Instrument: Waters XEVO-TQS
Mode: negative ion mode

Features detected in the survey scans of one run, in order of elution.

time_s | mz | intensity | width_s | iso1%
245 | 165.426 | 1.3e6 | 18 | -
245 | 59.402 | 1.1e6 | 26 | -
245 | 265.041 | 1.0e6 | 42 | -
248 | 256.398 | 1.4e6 | 42 | -
248 | 118.881 | 1.4e6 | 42 | -
248 | 240.842 | 1.3e6 | 26 | -
250 | 125.732 | 1.4e6 | 66 | -
250 | 93.272 | 1.2e6 | 58 | -
253 | 120.610 | 1.7e6 | 132 | -
253 | 477.763 | 1.5e6 | 42 | -
253 | 341.221 | 1.3e6 | 26 | -
256 | 136.808 | 1.6e6 | 42 | -
256 | 478.787 | 1.1e6 | 21 | -
256 | 256.142 | 1.0e6 | 32 | -
258 | 173.172 | 1.4e6 | 21 | -
258 | 232.711 | 1.3e6 | 42 | -
258 | 169.075 | 1.2e6 | 37 | -
258 | 125.540 | 7.9e5 | 40 | -
261 | 125.924 | 1.6e6 | 18 | -
261 | 256.270 | 1.6e6 | 105 | -
261 | 135.783 | 1.6e6 | 16 | -
261 | 498.951 | 1.2e6 | 50 | -
261 | 478.915 | 1.1e6 | 34 | -
261 | 256.462 | 1.0e6 | 34 | -
261 | 479.299 | 7.7e5 | 18 | -
264 | 498.887 | 1.5e6 | 50 | -
266 | 156.719 | 1.6e6 | 45 | -
266 | 340.581 | 1.4e6 | 24 | -
266 | 283.734 | 1.4e6 | 37 | -
266 | 62.347 | 1.1e6 | 24 | -
266 | 201.022 | 1.0e6 | 24 | -
266 | 210.817 | 9.9e5 | 37 | -
266 | 266.769 | 8.4e5 | 32 | -
269 | 121.314 | 1.6e6 | 34 | -
269 | 266.833 | 1.3e6 | 82 | -
269 | 264.849 | 1.2e6 | 42 | -
271 | 146.475 | 1.7e6 | 29 | -
271 | 499.079 | 1.6e6 | 37 | -
271 | 124.067 | 1.6e6 | 50 | -
271 | 341.157 | 1.6e6 | 92 | -
271 | 478.595 | 1.4e6 | 82 | -
271 | 269.010 | 1.3e6 | 16 | -
271 | 94.488 | 1.1e6 | 21 | -
271 | 340.645 | 1.1e6 | 47 | -
271 | 266.705 | 1.1e6 | 40 | -
271 | 134.823 | 1.0e6 | 42 | -
271 | 76.689 | 9.4e5 | 26 | -
274 | 154.862 | 1.3e6 | 16 | -
274 | 200.637 | 1.3e6 | 26 | -
274 | 168.755 | 1.2e6 | 21 | -
274 | 115.296 | 1.0e6 | 32 | -
277 | 451.390 | 1.5e6 | 11 | -
277 | 266.641 | 1.3e6 | 42 | -
277 | 92.888 | 1.0e6 | 45 | -
277 | 282.582 | 1.0e6 | 32 | -
277 | 157.295 | 1.0e6 | 24 | -
277 | 173.236 | 9.7e5 | 29 | -
277 | 201.086 | 9.5e5 | 24 | -
279 | 186.873 | 1.6e6 | 55 | -
279 | 119.201 | 1.5e6 | 26 | -
279 | 210.945 | 1.5e6 | 21 | -
279 | 341.093 | 1.5e6 | 87 | -
279 | 269.138 | 1.1e6 | 58 | -
279 | 147.308 | 1.1e6 | 13 | -
279 | 264.913 | 1.1e6 | 32 | -
279 | 340.517 | 1.0e6 | 24 | -
279 | 154.798 | 9.7e5 | 26 | -
282 | 180.407 | 1.6e6 | 61 | -
282 | 267.089 | 1.3e6 | 26 | -
282 | 248.652 | 1.2e6 | 32 | -
282 | 196.796 | 1.1e6 | 53 | -
282 | 232.839 | 7.7e5 | 24 | -
285 | 147.244 | 1.4e6 | 13 | -
285 | 216.450 | 1.3e6 | 21 | -
285 | 88.726 | 1.2e6 | 16 | -
285 | 200.701 | 1.2e6 | 26 | -
285 | 119.073 | 1.1e6 | 32 | -
285 | 194.812 | 1.1e6 | 29 | -
285 | 268.882 | 8.4e5 | 16 | -
287 | 136.552 | 1.5e6 | 32 | -
287 | 118.881 | 1.4e6 | 24 | -
287 | 134.951 | 1.4e6 | 21 | -
287 | 116.512 | 1.4e6 | 16 | -
287 | 154.734 | 1.3e6 | 26 | -
287 | 116.448 | 1.3e6 | 50 | -
287 | 60.171 | 1.1e6 | 32 | -
290 | 88.854 | 1.7e6 | 42 | -
290 | 158.960 | 1.5e6 | 42 | -
290 | 127.973 | 1.5e6 | 69 | -
290 | 165.938 | 1.3e6 | 29 | -
290 | 187.129 | 1.3e6 | 97 | -
290 | 134.887 | 1.3e6 | 32 | -
290 | 214.914 | 1.3e6 | 21 | -
290 | 168.691 | 1.2e6 | 21 | -
290 | 168.819 | 1.1e6 | 16 | -
290 | 114.400 | 1.1e6 | 16 | -
293 | 89.302 | 1.5e6 | 37 | -
293 | 268.754 | 8.1e5 | 13 | -
295 | 187.001 | 1.5e6 | 24 | -
295 | 340.581 | 8.4e5 | 16 | -
298 | 156.783 | 1.4e6 | 42 | -
298 | 118.753 | 1.3e6 | 37 | -
298 | 248.716 | 1.1e6 | 18 | -
300 | 340.709 | 1.6e6 | 50 | -
300 | 126.052 | 1.4e6 | 29 | -
300 | 340.773 | 1.2e6 | 29 | -
300 | 256.014 | 1.1e6 | 100 | -
300 | 266.961 | 9.8e5 | 18 | -
303 | 341.285 | 1.3e6 | 34 | -
303 | 187.321 | 1.3e6 | 32 | -
303 | 283.670 | 1.3e6 | 37 | -
303 | 154.798 | 1.2e6 | 16 | -
303 | 499.015 | 1.1e6 | 29 | -
303 | 157.167 | 1.0e6 | 21 | -
303 | 118.945 | 1.0e6 | 26 | -
303 | 120.546 | 9.7e5 | 26 | -
303 | 152.173 | 9.5e5 | 26 | -
306 | 340.837 | 1.5e6 | 21 | -
306 | 165.426 | 1.2e6 | 26 | -
306 | 171.892 | 1.2e6 | 29 | -
306 | 284.310 | 8.9e5 | 18 | -
306 | 256.462 | 8.8e5 | 13 | -
306 | 88.534 | 8.5e5 | 11 | -
306 | 451.582 | 8.0e5 | 21 | -
308 | 233.160 | 1.4e6 | 24 | -
308 | 340.965 | 1.4e6 | 34 | -
308 | 196.668 | 1.3e6 | 24 | -
308 | 158.768 | 1.2e6 | 13 | -
308 | 255.758 | 1.2e6 | 18 | -
308 | 186.745 | 1.2e6 | 18 | -
308 | 267.218 | 1.1e6 | 29 | -
308 | 94.488 | 9.2e5 | 21 | -
311 | 156.719 | 1.7e6 | 26 | -
311 | 498.439 | 1.2e6 | 21 | -
311 | 367.211 | 1.1e6 | 18 | -
311 | 269.330 | 1.1e6 | 21 | -
311 | 194.940 | 1.0e6 | 29 | -
314 | 118.689 | 1.4e6 | 63 | -
314 | 134.759 | 1.3e6 | 21 | -
314 | 266.769 | 9.8e5 | 37 | -
314 | 200.765 | 8.8e5 | 16 | -
316 | 451.006 | 1.6e6 | 79 | -
316 | 267.154 | 1.3e6 | 40 | -
316 | 128.229 | 1.3e6 | 58 | -
316 | 134.695 | 1.1e6 | 45 | -
316 | 134.567 | 9.6e5 | 21 | -
319 | 200.829 | 1.6e6 | 24 | -
319 | 89.238 | 1.1e6 | 18 | -
319 | 136.232 | 1.0e6 | 13 | -
322 | 197.052 | 1.6e6 | 45 | -
322 | 268.882 | 1.6e6 | 40 | -
322 | 196.860 | 1.5e6 | 42 | -
322 | 256.398 | 1.3e6 | 50 | -
322 | 196.732 | 1.2e6 | 21 | -
322 | 96.665 | 1.2e6 | 18 | -
322 | 292.953 | 1.1e6 | 16 | -
322 | 233.096 | 9.3e5 | 24 | -
324 | 267.089 | 1.6e6 | 26 | -
324 | 249.100 | 8.6e5 | 13 | -
327 | 89.302 | 1.6e6 | 16 | -
327 | 264.977 | 1.4e6 | 76 | -
327 | 137.256 | 1.2e6 | 66 | -
327 | 135.911 | 1.2e6 | 66 | -
327 | 89.110 | 1.1e6 | 21 | -
327 | 264.721 | 1.1e6 | 24 | -
327 | 256.206 | 1.1e6 | 50 | -
327 | 157.103 | 1.1e6 | 18 | -
327 | 123.747 | 1.0e6 | 32 | -
327 | 248.844 | 9.7e5 | 24 | -
327 | 264.593 | 9.6e5 | 32 | -
327 | 172.468 | 9.3e5 | 29 | -
329 | 136.744 | 1.6e6 | 53 | -
329 | 165.426 | 1.5e6 | 40 | -
329 | 477.699 | 1.5e6 | 61 | -
329 | 265.169 | 1.5e6 | 32 | -
329 | 169.075 | 1.5e6 | 21 | -
329 | 127.845 | 1.4e6 | 32 | -
329 | 154.990 | 1.0e6 | 21 | -
329 | 240.842 | 8.8e5 | 24 | -
332 | 125.732 | 1.3e6 | 42 | -
332 | 168.947 | 1.3e6 | 42 | -
332 | 268.818 | 1.3e6 | 34 | -
332 | 498.759 | 1.2e6 | 74 | -
332 | 116.512 | 1.2e6 | 32 | -
332 | 367.147 | 1.2e6 | 37 | -
332 | 293.017 | 1.1e6 | 47 | -
332 | 400.755 | 1.0e6 | 26 | -
332 | 171.828 | 8.7e5 | 21 | -
335 | 194.619 | 1.6e6 | 37 | -
335 | 117.217 | 1.5e6 | 32 | -
335 | 114.464 | 1.5e6 | 16 | -
335 | 211.073 | 1.2e6 | 18 | -
337 | 217.347 | 1.3e6 | 13 | -
337 | 194.684 | 1.2e6 | 76 | -
337 | 266.641 | 1.1e6 | 16 | -
337 | 92.952 | 1.0e6 | 32 | -
337 | 95.320 | 9.5e5 | 18 | -
340 | 264.785 | 1.6e6 | 26 | -
340 | 266.897 | 1.1e6 | 116 | -
340 | 128.165 | 1.0e6 | 24 | -
